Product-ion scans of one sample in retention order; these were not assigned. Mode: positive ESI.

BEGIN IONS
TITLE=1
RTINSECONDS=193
742.4659 100
743.5400 66
643.4530 46
632.3423 38
740.3287 29
714.5858 27
825.5513 25
658.3281 24
728.2665 24
739.5370 22
744.3253 22
519.2562 21
745.5275 20
736.4526 19
END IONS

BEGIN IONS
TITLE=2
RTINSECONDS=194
742.4277 100
657.4706 55
728.3525 51
743.3337 36
736.4454 26
714.5361 23
741.5353 23
658.4362 22
729.1488 21
740.6700 19
643.3344 14
738.3959 13
822.4396 13
507.5693 13
END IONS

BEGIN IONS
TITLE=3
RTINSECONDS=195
742.4755 100
728.4647 68
743.4607 42
657.4106 41
823.2838 39
744.4382 38
825.3091 29
740.4629 25
741.5718 25
686.1398 25
822.6692 21
798.5040 18
658.3061 17
684.1671 17
END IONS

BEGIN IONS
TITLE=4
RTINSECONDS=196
742.3552 100
657.4431 86
728.4675 62
743.4471 52
729.4156 41
736.4216 37
658.4883 36
741.3516 30
770.4946 27
824.6078 22
686.5634 21
740.3712 18
656.5356 18
823.4505 18
END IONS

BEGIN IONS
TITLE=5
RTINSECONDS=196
742.4403 100
657.4269 76
728.2468 67
744.4165 66
740.3781 65
743.4866 54
824.3342 53
685.5478 53
736.2557 46
712.2720 38
823.7258 37
840.8918 34
826.6156 30
738.3245 30
END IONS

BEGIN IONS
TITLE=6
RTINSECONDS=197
742.5677 100
743.4799 63
643.3629 60
822.4518 45
657.4265 41
728.4924 38
729.4652 34
740.4223 33
744.3827 31
655.3064 26
633.2960 25
688.3961 22
714.3906 21
658.3122 21
END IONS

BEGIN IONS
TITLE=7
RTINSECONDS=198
743.4551 100
728.4640 76
742.1779 74
657.4843 73
742.7025 71
740.2433 61
712.4194 48
534.0233 43
741.4960 43
658.2559 41
824.3132 36
822.4623 34
643.3475 34
687.2035 33
END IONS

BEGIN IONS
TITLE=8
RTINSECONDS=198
742.2797 100
728.4867 79
657.4865 48
737.4719 35
743.6854 34
644.4999 29
655.4083 27
643.4352 27
508.0573 24
535.3774 22
770.5051 21
714.5464 19
716.7935 17
822.3480 17
END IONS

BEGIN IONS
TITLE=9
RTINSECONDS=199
742.3656 100
743.4587 67
657.4423 63
729.4623 28
744.5439 27
632.2300 26
728.3809 24
714.5115 21
658.3301 20
686.5598 19
741.5518 19
711.4185 19
758.2300 18
736.2065 16
END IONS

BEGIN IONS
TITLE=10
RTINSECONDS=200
742.5062 100
657.3280 80
743.4448 69
740.4862 48
741.4689 47
822.4041 47
685.3977 44
770.5148 43
729.5857 42
643.4526 41
728.4785 40
686.4500 37
714.4836 36
508.2897 33
END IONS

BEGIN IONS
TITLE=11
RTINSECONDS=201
742.4899 100
743.4160 49
657.4417 38
714.6476 37
643.2352 34
728.3679 29
744.4941 28
519.1686 26
658.4184 26
686.3878 24
632.0771 23
741.5656 23
536.0297 20
844.3751 19
END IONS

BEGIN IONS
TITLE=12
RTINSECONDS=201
742.4203 100
743.3541 48
728.5344 35
657.3294 34
740.3866 32
643.5370 31
658.5522 29
824.1191 28
822.3207 26
739.4177 23
744.4261 22
660.5416 20
736.4514 20
508.0639 20
END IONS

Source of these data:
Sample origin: Mus musculus
MS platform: TSQ Altis
This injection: material: cerebrum (brain); treatment: control diet (OpenStandard Diet); chromatography: None (Direct infusion); sample source: Cerebrum
Dataset: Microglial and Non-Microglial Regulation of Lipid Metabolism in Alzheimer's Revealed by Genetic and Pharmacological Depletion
